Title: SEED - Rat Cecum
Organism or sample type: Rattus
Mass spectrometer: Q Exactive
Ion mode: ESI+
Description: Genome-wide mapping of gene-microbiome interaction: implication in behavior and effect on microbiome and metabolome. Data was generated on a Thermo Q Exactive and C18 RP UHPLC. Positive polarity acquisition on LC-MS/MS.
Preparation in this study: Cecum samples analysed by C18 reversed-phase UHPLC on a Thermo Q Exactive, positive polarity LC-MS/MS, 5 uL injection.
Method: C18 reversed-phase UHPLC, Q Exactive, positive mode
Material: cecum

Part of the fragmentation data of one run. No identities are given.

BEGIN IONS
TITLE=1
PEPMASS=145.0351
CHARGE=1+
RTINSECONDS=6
122.0191 100
121.9658 11
84.9597 11
97.0077 9
END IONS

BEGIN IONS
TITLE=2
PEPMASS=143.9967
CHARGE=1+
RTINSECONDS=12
84.9598 100
122.0191 62
120.0235 28
102.9702 17
97.0078 9
121.9658 6
120.9810 5
END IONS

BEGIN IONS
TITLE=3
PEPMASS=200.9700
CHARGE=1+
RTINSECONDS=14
190.9885 100
162.9937 23
200.9727 23
134.9987 22
84.9597 16
191.9895 13
172.9779 12
153.0092 11
116.9882 3
84.0808 3
END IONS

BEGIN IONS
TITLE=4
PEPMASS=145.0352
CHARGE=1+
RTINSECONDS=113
122.0192 100
121.9660 13
84.9597 12
97.0076 7
104.0088 4
END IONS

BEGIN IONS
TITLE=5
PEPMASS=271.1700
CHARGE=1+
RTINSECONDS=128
86.0964 100
136.0762 51
84.0551 50
120.1275 50
61.0891 41
END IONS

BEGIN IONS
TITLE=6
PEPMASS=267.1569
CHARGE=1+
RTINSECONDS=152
267.1560 100
198.9721 4
233.2383 4
225.9127 4
84.0813 4
219.1288 4
60.9494 3
END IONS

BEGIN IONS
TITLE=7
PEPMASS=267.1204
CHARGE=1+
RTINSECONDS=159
267.1204 100
181.2214 2
183.1171 1
109.9595 1
END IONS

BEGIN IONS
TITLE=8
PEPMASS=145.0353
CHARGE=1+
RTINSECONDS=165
122.0192 100
121.9661 17
97.0077 9
84.9597 7
104.0087 3
117.0700 3
END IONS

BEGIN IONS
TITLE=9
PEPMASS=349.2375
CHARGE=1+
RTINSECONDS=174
349.2371 100
159.1168 12
295.2053 11
86.0967 8
81.0703 7
146.0603 7
313.2147 7
248.8447 5
277.1968 5
70.0655 5
248.0195 5
346.9178 5
END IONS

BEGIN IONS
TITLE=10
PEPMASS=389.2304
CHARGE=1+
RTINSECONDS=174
389.2292 100
86.0964 12
70.0654 10
292.6936 8
302.3779 7
122.1128 7
129.1022 6
148.9174 6
59.9241 5
END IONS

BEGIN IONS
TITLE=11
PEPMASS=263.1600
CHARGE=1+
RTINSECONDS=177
263.1613 100
70.0656 52
240.0612 13
200.2198 9
149.1410 7
END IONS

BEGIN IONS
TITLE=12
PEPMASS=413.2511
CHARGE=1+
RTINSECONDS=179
413.2516 100
86.0965 11
70.0654 11
229.1544 9
393.4647 7
207.0576 5
120.0442 5
109.9526 5
72.0812 4
119.1184 4
END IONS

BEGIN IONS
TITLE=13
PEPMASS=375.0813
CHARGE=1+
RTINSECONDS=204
375.0818 100
331.0906 25
326.9445 4
END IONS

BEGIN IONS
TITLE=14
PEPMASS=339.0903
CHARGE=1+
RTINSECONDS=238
90.9765 100
271.1024 60
293.0842 12
87.9770 11
311.0952 9
62.9821 6
272.1050 3
END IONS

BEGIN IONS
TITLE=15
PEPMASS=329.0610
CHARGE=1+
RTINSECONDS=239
80.9479 100
237.0462 15
260.0617 14
235.0509 5
END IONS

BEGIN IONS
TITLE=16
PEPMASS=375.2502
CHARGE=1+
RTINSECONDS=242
375.2513 100
207.1676 6
110.9421 4
252.1448 4
END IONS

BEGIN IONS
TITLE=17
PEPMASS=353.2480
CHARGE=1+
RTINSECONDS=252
353.2437 100
145.1021 12
211.1484 11
197.1330 10
335.2373 9
119.0857 9
159.1175 8
169.1020 8
252.1880 7
157.1021 7
83.0857 7
95.0858 7
107.0858 6
104.1439 5
END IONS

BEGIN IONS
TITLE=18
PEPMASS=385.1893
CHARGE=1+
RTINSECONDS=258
385.1881 100
367.1784 14
349.1696 10
109.1013 8
56.9531 6
END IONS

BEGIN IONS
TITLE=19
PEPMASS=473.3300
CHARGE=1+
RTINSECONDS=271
473.3259 100
431.2756 93
432.2803 78
288.2118 6
360.3742 6
180.9358 5
END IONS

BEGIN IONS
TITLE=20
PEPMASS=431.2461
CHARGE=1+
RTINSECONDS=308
431.2405 100
413.2291 31
395.2271 5
81.0698 3
END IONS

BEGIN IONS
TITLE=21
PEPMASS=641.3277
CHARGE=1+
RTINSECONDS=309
224.0658 100
337.1497 51
212.0657 32
315.1670 16
349.1487 8
338.1523 7
225.0688 5
END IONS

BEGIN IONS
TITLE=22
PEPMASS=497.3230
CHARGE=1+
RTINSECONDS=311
497.3244 100
82.9451 13
177.1591 6
243.0203 6
108.9836 5
138.0115 4
END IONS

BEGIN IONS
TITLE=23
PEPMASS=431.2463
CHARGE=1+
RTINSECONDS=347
431.2464 100
413.2372 88
395.2270 21
414.2411 13
END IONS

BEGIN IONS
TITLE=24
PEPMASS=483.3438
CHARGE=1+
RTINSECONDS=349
483.3446 100
184.0731 10
241.6181 2
76.8061 2
96.8108 1
150.5909 1
61.1299 1
121.7155 1
50.3299 1
59.5675 1
130.3448 1
59.1226 1
END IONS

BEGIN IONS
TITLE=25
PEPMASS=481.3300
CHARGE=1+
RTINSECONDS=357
481.3271 100
184.0732 80
104.1068 71
86.0964 12
58.0332 4
END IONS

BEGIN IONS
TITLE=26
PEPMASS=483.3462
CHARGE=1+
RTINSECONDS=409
483.3423 100
342.3084 17
341.3061 14
474.4051 8
END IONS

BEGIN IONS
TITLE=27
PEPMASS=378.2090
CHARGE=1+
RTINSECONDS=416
337.1823 100
355.1931 54
335.1662 25
338.1854 24
123.0439 11
333.1493 7
361.2715 5
209.1076 5
50.9079 4
68.9890 4
65.9398 3
END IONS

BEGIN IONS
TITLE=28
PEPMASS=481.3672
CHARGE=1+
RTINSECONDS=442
481.3682 100
292.2247 15
417.7786 8
427.7330 8
363.0301 7
100.9103 7
72.0667 6
68.8989 6
50.9496 5
END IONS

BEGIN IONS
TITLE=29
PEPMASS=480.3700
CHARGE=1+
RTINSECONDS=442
480.3679 100
292.2247 29
129.0618 4
233.1546 4
137.0451 4
73.9676 3
END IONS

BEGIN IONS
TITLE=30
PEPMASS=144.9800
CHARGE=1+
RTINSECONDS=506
121.9661 100
62.9294 19
103.9555 13
144.9821 4
END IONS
